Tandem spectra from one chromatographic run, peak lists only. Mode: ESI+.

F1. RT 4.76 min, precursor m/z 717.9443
{"peaks": [[105.073,4],[125.093,3],[132.099,3],[158.078,8],[185.128,4],[199.148,3],[225.168,3],[227.146,3],[255.077,3],[296.209,6],[316.199,4],[319.241,6],[320.243,3],[337.252,16],[338.257,5],[412.284,59],[413.292,14],[414.297,6],[430.295,15],[431.301,14],[435.236,3],[466.324,3],[475.260,3],[476.304,3],[485.800,3],[488.290,5],[488.340,3],[504.265,100],[504.341,3],[505.267,25],[506.266,11],[509.267,5],[522.259,3],[522.285,6],[560.618,3],[572.218,3]]}

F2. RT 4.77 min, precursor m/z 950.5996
{"peaks": [[337.251,6],[338.254,3],[412.286,20],[413.287,9],[430.297,13],[431.298,7],[448.309,7],[449.307,3],[466.318,29],[467.322,7],[488.299,100],[489.304,15],[490.301,3],[504.264,8],[931.615,4],[932.621,6]]}

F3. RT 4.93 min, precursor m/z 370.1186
{"peaks": [[95.086,5],[97.027,4],[98.975,8],[100.970,5],[129.055,4],[146.024,4],[152.889,4],[157.087,4],[162.054,25],[163.057,9],[169.077,3],[170.116,4],[174.055,100],[176.059,7],[180.066,4],[181.078,3],[191.024,5],[197.069,71],[198.075,22],[209.071,100],[209.157,5],[210.075,16],[218.006,4],[218.843,4],[223.081,4],[224.218,4],[229.914,4],[233.923,4],[235.066,4],[239.097,9],[247.968,4],[269.025,3],[352.110,15],[353.110,8],[360.245,4],[370.118,6]]}

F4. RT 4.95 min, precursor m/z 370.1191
{"peaks": [[92.049,5],[98.976,6],[137.081,4],[146.024,4],[153.126,4],[157.043,4],[162.058,14],[169.073,4],[174.054,99],[175.058,11],[179.063,8],[192.061,3],[193.022,5],[193.197,5],[197.070,100],[198.073,6],[209.016,3],[209.072,73],[209.164,4],[210.075,22],[211.084,6],[226.120,6],[228.083,4],[233.079,4],[243.133,3],[245.117,5],[248.025,4],[278.972,5],[309.106,4],[321.100,5],[324.114,4],[329.196,5],[331.105,3],[352.107,32],[353.110,6],[370.117,24]]}

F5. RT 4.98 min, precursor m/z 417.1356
{"peaks": [[84.082,4],[98.060,19],[104.997,5],[124.072,6],[143.071,4],[149.020,4],[160.066,5],[166.085,6],[178.049,4],[180.046,4],[180.065,5],[194.048,10],[197.073,8],[206.046,19],[207.054,36],[208.059,6],[209.051,8],[209.111,6],[210.083,13],[211.087,100],[212.090,35],[213.098,8],[216.948,6],[223.089,6],[235.083,4],[237.101,6],[254.081,4],[262.056,4],[289.013,4],[294.128,6],[295.124,5],[322.659,5],[325.658,4],[388.107,4],[403.126,8],[417.134,42]]}

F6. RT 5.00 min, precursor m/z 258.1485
{"peaks": [[98.976,100],[103.044,6],[111.988,6],[117.042,6],[132.958,15],[144.045,16],[146.059,24],[155.973,14],[156.899,9],[157.986,5],[158.061,5],[158.995,7],[159.067,40],[160.074,10],[160.206,6],[162.054,18],[172.074,17],[175.062,36],[176.067,5],[183.067,15],[184.075,30],[185.086,5],[186.054,11],[188.068,19],[198.091,43],[199.100,7],[200.070,25],[200.106,7],[201.076,14],[202.084,10],[209.070,20],[210.074,7],[211.051,6],[225.100,7],[243.060,9],[258.147,76]]}

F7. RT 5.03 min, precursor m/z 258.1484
{"peaks": [[98.976,100],[116.987,11],[130.063,7],[132.045,8],[132.956,9],[136.936,6],[139.999,6],[144.047,16],[146.060,13],[147.074,6],[154.066,6],[155.974,14],[158.059,22],[158.979,6],[158.995,14],[159.026,6],[159.067,29],[162.057,8],[170.058,6],[172.075,9],[174.053,10],[175.062,44],[176.067,9],[183.070,12],[184.074,58],[185.078,10],[186.055,11],[188.069,8],[198.090,47],[199.094,12],[201.081,6],[209.070,14],[212.107,15],[223.085,8],[242.051,7],[258.149,95]]}

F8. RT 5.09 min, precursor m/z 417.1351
{"peaks": [[96.079,3],[98.060,14],[99.061,2],[124.076,6],[178.054,2],[182.046,2],[194.048,2],[197.069,6],[206.048,9],[207.056,37],[208.055,7],[209.107,2],[210.078,5],[211.086,100],[212.092,33],[213.097,7],[223.085,5],[237.102,4],[294.122,3],[295.133,3],[373.108,2],[417.134,16]]}

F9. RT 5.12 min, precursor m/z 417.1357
{"peaks": [[98.061,14],[124.077,8],[183.090,2],[194.049,7],[197.072,5],[198.078,2],[206.048,13],[207.055,36],[208.051,3],[210.080,3],[211.086,100],[212.093,41],[213.095,4],[223.086,3],[236.097,3],[237.105,2],[295.132,4],[373.115,3],[403.123,3],[417.137,18]]}

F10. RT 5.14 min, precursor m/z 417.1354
{"peaks": [[98.061,15],[124.076,5],[178.055,2],[183.091,4],[194.045,4],[196.062,4],[197.072,5],[198.075,3],[206.048,8],[207.055,43],[208.062,5],[209.056,2],[211.085,100],[212.092,31],[213.099,5],[223.086,8],[224.088,3],[235.088,5],[236.095,3],[237.100,8],[289.010,2],[295.130,4],[373.109,4],[417.135,27]]}

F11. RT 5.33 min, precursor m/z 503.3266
{"peaks": [[242.153,11],[243.157,4],[244.169,100],[245.172,16],[260.164,82],[261.167,17]]}

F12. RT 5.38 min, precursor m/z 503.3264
{"peaks": [[242.154,9],[243.156,3],[244.168,100],[245.172,18],[260.164,88],[261.167,17]]}

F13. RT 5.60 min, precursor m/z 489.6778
{"peaks": [[268.096,27],[269.099,5],[280.063,6],[298.077,3],[299.078,2],[305.081,16],[314.087,16],[319.096,32],[320.098,3],[328.100,30],[329.107,3],[333.111,100],[334.114,12],[342.066,2],[342.116,68],[343.121,7],[344.115,2],[370.098,5],[489.678,9]]}

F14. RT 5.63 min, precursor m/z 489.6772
{"peaks": [[268.096,26],[269.099,4],[280.064,4],[298.072,4],[305.080,14],[314.086,12],[316.083,2],[319.096,38],[320.100,4],[324.055,3],[328.100,31],[329.107,3],[333.111,100],[334.115,11],[342.116,63],[343.119,7],[344.114,2],[370.095,6],[489.678,13]]}

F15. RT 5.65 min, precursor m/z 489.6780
{"peaks": [[268.096,24],[269.100,6],[280.065,6],[298.075,4],[305.081,16],[314.086,15],[316.084,3],[319.096,37],[320.099,4],[324.056,2],[328.102,33],[329.105,2],[333.111,100],[334.114,12],[335.108,3],[342.117,71],[343.120,6],[370.097,5],[489.678,13]]}

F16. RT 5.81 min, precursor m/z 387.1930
{"peaks": [[71.050,7],[74.092,3],[83.051,5],[84.054,2],[98.985,7],[101.026,2],[101.061,3],[146.917,2],[147.114,5],[149.022,2],[152.107,3],[175.015,100],[176.018,7],[180.947,2],[187.016,4],[193.024,4],[197.068,2],[199.038,2],[209.087,2],[215.092,2],[227.046,14],[228.037,3],[231.078,9],[243.035,2],[251.074,2],[268.090,3],[275.070,11],[312.013,4],[330.737,2],[331.131,52],[332.138,5],[347.899,2],[349.165,3],[352.068,2],[385.346,2],[387.197,2]]}

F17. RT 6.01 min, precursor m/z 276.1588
{"peaks": [[98.976,11],[116.062,4],[117.073,4],[132.045,4],[132.958,3],[146.061,7],[147.067,13],[147.118,3],[155.972,3],[159.068,4],[160.990,3],[172.077,3],[174.057,4],[174.972,4],[175.021,4],[175.062,100],[175.110,3],[176.064,12],[176.987,4],[177.006,3],[188.069,22],[189.073,4],[191.087,3],[193.107,3],[193.984,4],[194.996,3],[201.075,3],[202.088,15],[216.103,5],[220.056,3],[227.064,4],[230.107,3],[232.128,3],[251.873,3],[274.180,14],[276.160,62]]}

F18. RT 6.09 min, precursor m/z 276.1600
{"peaks": [[98.977,6],[103.053,2],[106.084,3],[131.086,3],[133.054,3],[142.952,2],[147.067,12],[155.082,3],[160.042,3],[162.068,5],[165.074,3],[173.044,3],[175.063,100],[176.065,11],[177.069,3],[183.094,3],[186.137,3],[188.071,23],[189.078,5],[192.028,4],[193.031,2],[197.074,2],[202.085,14],[212.100,4],[231.117,3],[258.146,3],[274.183,11],[276.157,21]]}

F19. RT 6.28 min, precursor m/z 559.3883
{"peaks": [[270.184,69],[271.188,12],[272.200,84],[273.203,15],[274.208,3],[288.195,100],[289.199,21],[290.202,2],[292.167,5],[294.182,2]]}

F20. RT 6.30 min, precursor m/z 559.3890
{"peaks": [[270.184,67],[271.188,18],[272.199,76],[273.204,16],[288.195,100],[289.198,23],[290.203,3],[292.166,9]]}

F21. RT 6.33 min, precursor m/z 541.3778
{"peaks": [[270.184,100],[271.188,20],[272.200,98],[273.204,17]]}

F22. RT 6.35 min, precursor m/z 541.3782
{"peaks": [[270.184,100],[271.188,21],[272.200,70],[273.203,12]]}

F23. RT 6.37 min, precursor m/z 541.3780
{"peaks": [[270.184,100],[271.189,23],[272.200,40],[273.204,6]]}

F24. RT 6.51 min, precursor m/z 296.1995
{"peaks": [[85.102,3],[91.055,5],[95.087,3],[96.090,7],[99.011,3],[124.078,3],[126.055,6],[136.932,4],[137.079,3],[141.012,4],[144.066,12],[158.061,5],[158.196,5],[159.068,97],[160.074,16],[161.089,4],[163.116,4],[164.062,3],[172.075,8],[174.862,8],[183.069,18],[184.075,40],[185.082,30],[186.087,17],[192.945,3],[196.076,4],[197.063,5],[197.083,15],[198.091,11],[201.056,3],[210.092,22],[211.094,7],[212.106,10],[224.097,4],[225.116,3],[296.201,100]]}

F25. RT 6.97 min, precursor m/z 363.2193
{"peaks": [[69.069,3],[71.085,6],[73.030,14],[85.102,14],[86.099,3],[95.088,2],[99.117,3],[105.000,100],[106.003,2],[106.996,3],[123.013,2],[159.010,3],[177.021,20],[179.020,3],[195.032,3],[202.035,2],[210.081,6],[261.103,3],[267.133,3],[277.181,2],[282.010,2],[291.129,2],[293.123,3],[305.039,2],[320.203,2],[361.354,2]]}

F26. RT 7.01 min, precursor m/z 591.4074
{"peaks": [[87.062,1],[97.066,1],[102.031,1],[144.992,1],[173.984,1],[181.078,1],[185.166,1],[193.085,1],[208.143,1],[211.092,1],[212.098,1],[230.127,1],[232.061,13],[232.094,1],[233.067,2],[241.963,1],[242.167,1],[260.165,1],[265.248,1],[268.104,1],[295.172,1],[299.161,1],[305.089,1],[307.019,1],[310.308,1],[317.145,1],[318.920,1],[337.109,1],[341.154,1],[363.221,1],[407.238,1],[433.168,1],[433.362,1],[449.025,1],[589.438,1],[591.408,100]]}

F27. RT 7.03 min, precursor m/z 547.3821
{"peaks": [[102.055,1],[111.115,1],[153.102,1],[154.929,1],[155.988,1],[167.046,1],[170.127,1],[174.055,1],[210.080,2],[227.203,1],[232.061,1],[241.065,1],[244.172,2],[263.045,1],[267.125,1],[276.165,1],[279.077,1],[286.173,1],[288.938,1],[301.105,1],[301.142,1],[302.177,1],[317.212,1],[321.232,1],[326.135,1],[333.796,1],[338.211,1],[407.180,1],[408.182,1],[425.230,1],[429.138,1],[443.219,1],[487.293,1],[527.215,1],[545.813,1],[547.381,100]]}

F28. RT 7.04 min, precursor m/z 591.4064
{"peaks": [[169.193,1],[170.057,1],[176.069,1],[183.149,1],[209.116,1],[232.060,15],[233.870,1],[260.166,3],[261.108,1],[263.165,2],[273.222,1],[283.145,1],[288.198,1],[293.211,2],[304.075,1],[305.198,2],[310.316,1],[328.196,1],[329.233,1],[331.135,1],[343.137,1],[343.222,3],[344.979,1],[346.762,1],[349.126,1],[360.119,1],[369.307,1],[381.207,1],[385.208,2],[516.166,1],[529.060,2],[530.881,2],[558.761,1],[563.688,1],[589.391,2],[591.407,100]]}

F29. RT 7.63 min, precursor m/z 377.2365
{"peaks": [[57.073,7],[71.086,5],[73.030,11],[79.023,4],[85.104,4],[87.045,9],[89.060,11],[105.000,22],[106.994,5],[109.107,4],[113.059,4],[119.016,100],[119.137,4],[120.018,4],[121.022,3],[136.059,3],[137.027,5],[142.047,3],[148.067,4],[149.059,5],[159.011,4],[159.074,4],[171.137,4],[204.021,4],[209.048,4],[213.083,4],[213.157,3],[227.083,3],[246.085,4],[249.138,5],[336.119,4]]}

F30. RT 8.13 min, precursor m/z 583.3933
{"peaks": [[95.086,5],[108.052,3],[148.076,4],[149.131,3],[175.132,5],[183.106,4],[184.073,3],[196.078,4],[215.094,4],[232.209,3],[236.138,3],[260.170,3],[265.274,3],[296.917,3],[312.250,4],[314.203,3],[328.264,5],[333.117,4],[379.202,3],[404.225,3],[434.795,3],[464.349,3],[485.094,3],[522.153,4],[525.899,9],[531.711,3],[541.441,3],[556.089,4],[568.411,3],[583.390,100]]}

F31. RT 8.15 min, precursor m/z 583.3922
{"peaks": [[98.983,7],[115.036,7],[136.060,7],[157.013,5],[171.134,8],[184.071,9],[185.113,6],[197.076,6],[209.084,6],[209.119,6],[211.143,6],[212.072,7],[227.089,5],[242.944,5],[254.037,9],[260.165,8],[267.082,6],[283.026,6],[309.131,6],[309.166,6],[328.258,11],[333.287,6],[368.191,6],[384.784,6],[434.099,7],[447.299,8],[505.339,6],[525.894,23],[527.888,13],[546.898,7],[581.253,6],[581.491,5],[583.392,100]]}

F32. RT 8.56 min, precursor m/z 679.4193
{"peaks": [[86.096,2],[171.137,2],[184.073,7],[194.159,2],[210.079,5],[229.132,2],[273.202,2],[286.191,2],[295.116,2],[295.146,2],[296.899,2],[297.281,2],[299.290,2],[323.188,2],[323.279,2],[351.118,2],[375.227,2],[396.308,2],[401.218,2],[421.124,2],[452.298,2],[489.235,3],[492.313,2],[535.068,2],[551.337,3],[641.457,2],[641.944,2],[677.497,2],[679.420,100]]}

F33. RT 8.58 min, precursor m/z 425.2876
{"peaks": [[93.072,6],[98.976,6],[109.039,5],[132.102,5],[149.024,15],[155.067,6],[166.087,5],[179.107,6],[179.143,4],[182.105,5],[184.054,4],[195.059,4],[203.051,7],[211.093,5],[226.085,6],[231.033,7],[301.143,8],[304.136,5],[315.116,4],[324.335,5],[366.113,6],[378.292,5],[385.182,6],[409.325,5],[423.223,5],[425.289,100]]}

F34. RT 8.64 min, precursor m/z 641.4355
{"peaks": [[103.012,2],[125.061,2],[127.003,2],[171.063,2],[183.063,2],[232.061,3],[233.171,2],[266.268,2],[270.135,2],[283.262,2],[284.267,2],[288.193,2],[339.174,2],[342.161,2],[357.870,3],[359.186,2],[453.220,2],[499.025,2],[505.217,2],[506.338,4],[525.894,2],[526.317,2],[529.199,2],[641.436,100]]}

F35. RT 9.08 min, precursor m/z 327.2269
{"peaks": [[72.044,15],[79.013,12],[84.095,19],[98.985,26],[109.095,11],[119.090,15],[123.043,12],[137.059,10],[167.079,16],[173.146,11],[177.163,11],[184.073,11],[185.207,12],[186.220,67],[187.225,18],[210.078,38],[212.080,11],[291.231,11],[327.228,100]]}

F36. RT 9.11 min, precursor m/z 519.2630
{"peaks": [[121.065,4],[123.044,4],[137.056,6],[139.075,4],[142.937,4],[171.105,5],[176.065,4],[197.074,4],[209.091,4],[210.083,4],[230.077,4],[237.092,4],[241.043,4],[251.049,4],[256.120,6],[259.115,5],[261.163,5],[272.099,4],[297.109,4],[339.164,4],[354.195,4],[361.216,4],[362.193,5],[364.178,5],[370.197,4],[377.184,4],[383.244,4],[420.238,4],[448.379,4],[478.164,4],[478.425,4],[481.175,6],[490.215,4],[503.419,6],[517.393,7],[519.261,100]]}

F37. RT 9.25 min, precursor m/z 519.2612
{"peaks": [[87.083,2],[95.088,2],[97.100,6],[111.127,2],[137.022,2],[156.103,2],[159.065,2],[161.028,4],[167.034,2],[179.003,2],[189.166,2],[195.064,2],[202.074,2],[210.080,5],[211.083,2],[213.101,2],[222.189,2],[239.126,2],[242.071,2],[244.167,2],[260.167,4],[276.160,2],[295.148,2],[305.108,2],[307.117,3],[308.104,2],[348.162,2],[364.173,2],[378.271,2],[381.285,3],[382.305,2],[463.299,2],[485.313,2],[505.247,2],[517.371,2],[519.262,100]]}

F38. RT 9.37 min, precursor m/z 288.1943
{"peaks": [[104.994,2],[109.079,3],[143.082,2],[145.014,2],[146.064,2],[174.057,2],[175.063,23],[176.066,5],[184.069,3],[184.892,2],[187.056,3],[188.071,7],[189.074,7],[210.078,4],[286.177,5],[288.197,100]]}

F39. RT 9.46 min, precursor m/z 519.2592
{"peaks": [[121.103,1],[159.066,1],[161.101,1],[177.090,1],[179.067,1],[194.073,1],[209.080,1],[221.118,3],[223.126,1],[231.128,1],[232.058,1],[251.042,3],[252.052,2],[260.151,2],[261.165,3],[264.267,1],[269.123,1],[273.030,1],[285.167,1],[307.110,1],[364.173,2],[365.222,1],[378.074,1],[413.290,1],[415.322,1],[420.377,2],[437.201,1],[475.355,1],[485.503,1],[517.370,2],[519.259,100]]}

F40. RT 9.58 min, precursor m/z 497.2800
{"peaks": [[80.952,9],[86.099,8],[89.057,7],[121.066,8],[131.084,6],[135.118,6],[144.921,7],[156.090,10],[202.071,7],[214.074,8],[215.174,7],[232.059,14],[242.056,7],[249.142,6],[249.179,6],[252.110,6],[254.044,6],[273.988,8],[279.235,5],[291.078,6],[291.113,6],[296.296,5],[335.141,6],[346.789,5],[353.301,7],[385.160,9],[386.152,7],[397.229,6],[441.216,19],[442.226,6],[495.567,7],[497.279,100]]}

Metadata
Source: Pseudomonas aeruginosa
MS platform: impact
Preparation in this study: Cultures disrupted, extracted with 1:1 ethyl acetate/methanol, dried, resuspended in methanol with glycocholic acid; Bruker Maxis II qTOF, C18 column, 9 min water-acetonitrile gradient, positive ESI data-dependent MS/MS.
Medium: SCFM3 artificial sputum medium
Porcine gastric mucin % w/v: 0.5
Time: 72 h
Strain: PAO1
Setting: static 24-well plate, 37 C
Study: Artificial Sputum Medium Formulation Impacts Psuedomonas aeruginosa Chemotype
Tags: artificial sputum medium, ASM, Biofilm
